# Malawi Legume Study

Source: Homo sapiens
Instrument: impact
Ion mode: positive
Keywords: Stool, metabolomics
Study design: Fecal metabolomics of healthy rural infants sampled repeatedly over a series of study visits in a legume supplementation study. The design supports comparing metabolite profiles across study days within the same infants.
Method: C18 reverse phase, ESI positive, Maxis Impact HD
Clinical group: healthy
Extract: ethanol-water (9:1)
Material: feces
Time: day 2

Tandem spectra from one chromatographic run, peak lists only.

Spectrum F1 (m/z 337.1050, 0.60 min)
m/e | RelativeIntensity [%]
84.081 | 9.5
85.028 | 18.0
101.881 | 8.2
105.058 | 8.2
110.075 | 7.1
113.042 | 8.8
120.076 | 8.8
125.998 | 8.5
155.082 | 13.3
156.079 | 11.9
156.093 | 11.2
164.106 | 9.2
167.088 | 7.8
179.011 | 11.2
202.048 | 8.2
213.991 | 8.5
215.043 | 11.2
222.069 | 12.2
235.149 | 7.1
241.056 | 9.9
244.127 | 7.8
251.944 | 8.8
256.996 | 10.2
259.118 | 6.8
263.156 | 9.9
270.025 | 6.8
272.064 | 7.1
281.142 | 9.5
282.995 | 8.5
286.113 | 12.9
299.164 | 8.2
307.054 | 9.2
315.954 | 10.9
317.126 | 14.3
335.223 | 6.5
337.105 | 100.0

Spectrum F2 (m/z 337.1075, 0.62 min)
m/e | RelativeIntensity [%]
87.057 | 4.6
93.070 | 3.9
95.048 | 3.7
132.010 | 5.1
136.074 | 3.7
137.062 | 8.1
153.105 | 5.3
156.080 | 7.6
162.054 | 3.9
166.070 | 7.3
167.083 | 6.3
177.011 | 3.6
181.047 | 4.9
181.085 | 13.6
188.039 | 4.1
190.069 | 4.9
197.070 | 4.1
201.092 | 3.6
207.021 | 3.6
212.013 | 3.7
212.954 | 4.6
220.103 | 4.1
224.085 | 3.7
226.044 | 7.6
240.059 | 3.9
257.988 | 4.1
268.923 | 3.7
270.998 | 3.7
289.097 | 3.9
301.148 | 4.6
305.036 | 5.1
310.682 | 3.9
315.869 | 5.9
317.124 | 5.3
317.175 | 5.9
337.106 | 100.0

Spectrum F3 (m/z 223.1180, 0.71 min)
m/e | RelativeIntensity [%]
118.067 | 3.4
119.073 | 7.4
120.078 | 5.9
143.074 | 3.1
158.097 | 13.6
159.100 | 3.9
176.108 | 100.0
177.109 | 9.4
223.115 | 6.3

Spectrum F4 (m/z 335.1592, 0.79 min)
m/e | RelativeIntensity [%]
84.044 | 42.4
84.959 | 42.4
98.045 | 45.5
127.041 | 37.9
133.060 | 62.1
135.069 | 42.4
136.073 | 63.7
138.041 | 34.9
140.072 | 40.9
147.079 | 36.4
149.099 | 33.3
157.098 | 33.3
159.094 | 69.7
170.059 | 36.4
174.100 | 37.9
176.112 | 28.8
189.004 | 44.0
192.101 | 84.9
193.105 | 75.8
201.128 | 33.3
209.147 | 100.0
244.171 | 34.9
255.066 | 33.3
255.115 | 28.8
267.988 | 37.9
270.043 | 37.9
272.047 | 37.9
287.155 | 39.4
299.109 | 42.4
299.162 | 33.3
314.202 | 31.8
314.267 | 36.4
315.183 | 30.3
317.126 | 33.3
322.107 | 40.9
331.210 | 37.9

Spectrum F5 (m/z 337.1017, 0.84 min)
m/e | RelativeIntensity [%]
76.039 | 34.9
83.086 | 47.6
118.087 | 38.1
120.083 | 92.1
126.057 | 38.1
126.083 | 39.7
128.103 | 65.1
133.060 | 34.9
153.009 | 39.7
155.080 | 46.0
159.097 | 31.7
181.087 | 50.8
192.102 | 38.1
205.042 | 46.0
205.100 | 73.0
206.121 | 41.3
214.122 | 41.3
216.139 | 42.8
222.111 | 30.1
223.076 | 36.5
232.024 | 33.3
237.131 | 33.3
239.096 | 34.9
265.116 | 39.7
268.949 | 39.7
271.971 | 50.8
290.969 | 52.4
298.088 | 38.1
304.168 | 38.1
311.175 | 46.0
314.083 | 28.6
319.133 | 36.5
320.127 | 39.7
332.217 | 36.5
335.157 | 100.0

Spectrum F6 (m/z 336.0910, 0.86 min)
m/e | RelativeIntensity [%]
81.071 | 29.9
120.082 | 67.2
121.086 | 31.3
128.106 | 88.0
129.102 | 67.2
132.080 | 37.3
133.057 | 37.3
137.934 | 38.8
142.031 | 41.8
157.138 | 37.3
162.006 | 31.3
162.104 | 35.8
165.054 | 64.2
168.061 | 38.8
168.980 | 31.3
173.995 | 46.3
183.112 | 32.8
191.117 | 44.8
192.104 | 100.0
197.131 | 35.8
200.090 | 41.8
221.982 | 35.8
231.989 | 29.9
236.156 | 46.3
239.027 | 31.3
241.085 | 56.7
256.279 | 29.9
257.228 | 31.3
258.968 | 34.3
265.046 | 43.3
275.952 | 29.9
297.995 | 35.8
301.686 | 43.3
319.150 | 32.8
319.287 | 44.8
334.125 | 35.8

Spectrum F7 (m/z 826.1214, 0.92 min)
m/e | RelativeIntensity [%]
144.081 | 3.3
188.072 | 27.2
205.096 | 15.1
206.111 | 3.7
254.925 | 3.6
267.936 | 3.6
413.977 | 4.0
558.019 | 3.7
622.028 | 100.0
623.028 | 11.4
643.997 | 3.6
659.766 | 3.0

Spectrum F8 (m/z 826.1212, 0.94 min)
m/e | RelativeIntensity [%]
188.073 | 15.2
189.072 | 3.8
205.096 | 15.3
351.976 | 3.2
475.995 | 3.7
540.018 | 7.2
558.024 | 3.1
622.030 | 100.0
623.030 | 10.0

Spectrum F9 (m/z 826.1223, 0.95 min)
m/e | RelativeIntensity [%]
132.082 | 4.9
188.074 | 14.7
205.098 | 26.5
206.101 | 8.7
248.933 | 3.2
254.928 | 4.3
426.386 | 3.2
476.000 | 3.2
539.947 | 3.7
540.006 | 4.4
558.017 | 4.1
621.947 | 5.9
622.027 | 100.0
623.037 | 19.5
624.030 | 5.7
635.988 | 3.1
644.020 | 5.5

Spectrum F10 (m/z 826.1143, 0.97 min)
m/e | RelativeIntensity [%]
146.062 | 4.8
159.092 | 4.5
170.055 | 4.3
188.071 | 24.4
189.076 | 6.8
205.096 | 42.7
206.101 | 7.4
227.073 | 3.7
274.934 | 4.6
292.927 | 4.6
383.167 | 4.2
393.981 | 4.7
395.951 | 3.2
413.978 | 5.8
423.737 | 3.3
454.431 | 3.2
455.988 | 4.0
475.981 | 3.6
476.011 | 4.0
493.080 | 3.7
540.014 | 3.9
544.108 | 3.4
558.014 | 3.3
596.432 | 3.1
617.936 | 4.7
621.712 | 5.2
621.938 | 5.6
622.033 | 100.0
623.023 | 20.9
624.013 | 5.0
642.952 | 3.6
645.013 | 3.8
665.981 | 3.6
690.116 | 4.3
764.881 | 3.1

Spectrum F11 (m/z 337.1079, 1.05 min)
m/e | RelativeIntensity [%]
136.055 | 6.2
137.079 | 7.0
139.071 | 9.3
151.066 | 5.7
154.035 | 6.7
159.082 | 6.4
162.041 | 7.2
188.068 | 5.7
191.027 | 4.4
200.075 | 5.4
205.016 | 8.0
207.020 | 5.2
219.989 | 8.5
221.095 | 6.2
222.158 | 4.9
230.143 | 5.4
239.958 | 7.0
242.079 | 8.0
264.186 | 11.6
267.805 | 8.0
277.078 | 8.2
277.118 | 9.3
282.956 | 5.4
288.115 | 5.7
292.092 | 4.6
295.098 | 6.2
301.131 | 7.2
305.147 | 5.4
307.299 | 8.5
318.112 | 4.9
318.167 | 5.4
319.132 | 7.7
325.018 | 5.2
333.763 | 4.9
335.094 | 6.4
337.108 | 100.0

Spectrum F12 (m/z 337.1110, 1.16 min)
m/e | RelativeIntensity [%]
85.030 | 30.7
93.874 | 36.0
102.059 | 26.7
137.005 | 36.0
140.068 | 21.3
145.012 | 24.0
158.083 | 21.3
176.111 | 34.7
188.045 | 29.3
191.225 | 22.7
192.105 | 100.0
197.090 | 41.3
199.087 | 38.7
213.065 | 40.0
221.038 | 38.7
224.067 | 25.3
226.992 | 30.7
237.108 | 32.0
241.994 | 38.7
251.941 | 28.0
253.990 | 24.0
276.087 | 24.0
289.001 | 34.7
289.130 | 24.0
302.108 | 26.7
308.132 | 37.3
314.125 | 25.3
314.894 | 21.3
316.207 | 22.7
318.164 | 25.3
328.180 | 29.3
328.919 | 30.7
331.686 | 25.3
